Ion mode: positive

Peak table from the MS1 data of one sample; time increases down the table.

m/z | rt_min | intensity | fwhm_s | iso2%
506.466 | 17.40 | 1.9e1 | 7 | -
512.534 | 17.41 | 3.2e1 | 4 | -
443.332 | 17.41 | 2.5e1 | 4 | -
693.704 | 17.41 | 2.4e1 | 5 | -
215.133 | 17.41 | 2.1e1 | 9 | -
746.725 | 17.41 | 1.4e1 | 4 | -
713.691 | 17.41 | 1.3e1 | 4 | -
430.924 | 17.41 | 1.3e1 | 4 | -
593.594 | 17.42 | 3.7e1 | 4 | -
656.624 | 17.42 | 3.2e1 | 9 | -
520.497 | 17.42 | 2.8e1 | 8 | -
585.524 | 17.42 | 2.0e1 | 6 | -
681.723 | 17.42 | 1.9e1 | 10 | -
588.560 | 17.43 | 4.3e1 | 5 | -
538.546 | 17.43 | 3.8e1 | 5 | -
684.631 | 17.43 | 3.3e1 | 5 | -
670.653 | 17.43 | 2.3e1 | 5 | -
561.534 | 17.43 | 2.3e1 | 3 | -
703.666 | 17.43 | 2.1e1 | 4 | -
732.748 | 17.43 | 2.1e1 | 3 | -
673.667 | 17.43 | 2.1e1 | 8 | -
653.637 | 17.43 | 1.9e1 | 5 | -
355.288 | 17.43 | 1.7e1 | 4 | -
157.086 | 17.43 | 9.1e0 | 6 | -
577.565 | 17.44 | 3.4e1 | 5 | -
642.598 | 17.44 | 2.8e1 | 6 | -
102.094 | 17.44 | 2.3e1 | 12 | -
514.531 | 17.44 | 2.1e1 | 6 | -
598.635 | 17.44 | 2.0e1 | 4 | -
651.646 | 17.44 | 4.1e1 | 7 | -
589.553 | 17.44 | 3.9e1 | 11 | -
718.718 | 17.44 | 3.2e1 | 11 | -
217.115 | 17.44 | 3.0e1 | 5 | -
509.494 | 17.44 | 2.1e1 | 4 | -
714.680 | 17.44 | 1.9e1 | 3 | -
717.694 | 17.44 | 1.8e1 | 5 | -
540.547 | 17.45 | 4.3e1 | 11 | -
686.661 | 17.45 | 3.5e1 | 9 | -
539.547 | 17.45 | 2.7e1 | 4 | -
601.548 | 17.45 | 2.4e1 | 3 | -
730.710 | 17.45 | 1.9e1 | 3 | -
413.273 | 17.46 | 3.0e1 | 9 | -
642.615 | 17.47 | 3.7e1 | 5 | -
583.607 | 17.47 | 3.1e1 | 6 | -
617.572 | 17.47 | 2.8e1 | 4 | -
611.632 | 17.47 | 2.6e1 | 4 | -
558.500 | 17.47 | 2.2e1 | 7 | -
495.478 | 17.47 | 1.7e1 | 3 | -
734.746 | 17.47 | 1.7e1 | 5 | -
527.558 | 17.47 | 1.4e1 | 3 | -
182.195 | 17.48 | 3.0e1 | 4 | -
217.110 | 17.48 | 2.4e1 | 7 | -
712.675 | 17.48 | 2.2e1 | 6 | -
105.961 | 17.48 | 1.1e1 | 7 | -
587.543 | 17.49 | 3.0e1 | 10 | -
757.756 | 17.49 | 9.7e0 | 4 | -
577.549 | 17.50 | 4.0e1 | 4 | -
526.543 | 17.50 | 3.7e1 | 4 | -
670.640 | 17.50 | 2.7e1 | 8 | -
158.969 | 17.50 | 2.3e1 | 7 | -
548.529 | 17.50 | 4.3e1 | 8 | -
603.565 | 17.51 | 3.9e1 | 9 | -
551.545 | 17.51 | 3.1e1 | 9 | -
598.512 | 17.51 | 1.6e1 | 3 | -
355.291 | 17.51 | 1.2e1 | 5 | -
633.627 | 17.52 | 4.2e1 | 4 | -
688.676 | 17.52 | 4.0e1 | 7 | -
644.613 | 17.52 | 3.9e1 | 4 | -
659.621 | 17.52 | 2.7e1 | 6 | -
561.521 | 17.52 | 2.6e1 | 4 | -
629.587 | 17.52 | 2.5e1 | 7 | -
511.499 | 17.52 | 1.1e1 | 2 | -
704.687 | 17.53 | 4.3e1 | 5 | -
575.531 | 17.53 | 3.4e1 | 9 | -
236.985 | 17.53 | 9.6e0 | 3 | -
524.528 | 17.54 | 4.0e1 | 7 | -
522.504 | 17.54 | 3.5e1 | 4 | -
217.114 | 17.54 | 1.9e1 | 6 | -
528.547 | 17.54 | 1.5e1 | 5 | -
571.507 | 17.54 | 1.4e1 | 5 | -
541.449 | 17.54 | 1.1e1 | 6 | -
630.605 | 17.55 | 4.2e1 | 7 | -
563.540 | 17.55 | 3.3e1 | 12 | -
545.500 | 17.55 | 2.0e1 | 7 | -
751.551 | 17.55 | 1.4e1 | 4 | -
542.451 | 17.55 | 1.4e1 | 4 | -
489.429 | 17.55 | 1.3e1 | 4 | -
562.538 | 17.55 | 4.2e1 | 8 | -
553.550 | 17.55 | 3.9e1 | 4 | -
510.511 | 17.55 | 2.7e1 | 6 | -
112.121 | 17.55 | 9.1e0 | 4 | -
623.636 | 17.56 | 2.6e1 | 3 | -
611.630 | 17.56 | 2.6e1 | 3 | -
136.031 | 17.56 | 1.1e1 | 4 | -
454.442 | 17.56 | 9.1e0 | 4 | -
694.691 | 17.57 | 3.5e1 | 4 | -
645.611 | 17.57 | 3.2e1 | 5 | -
539.539 | 17.57 | 2.9e1 | 6 | -
549.529 | 17.57 | 2.8e1 | 6 | -
597.623 | 17.57 | 2.5e1 | 3 | -
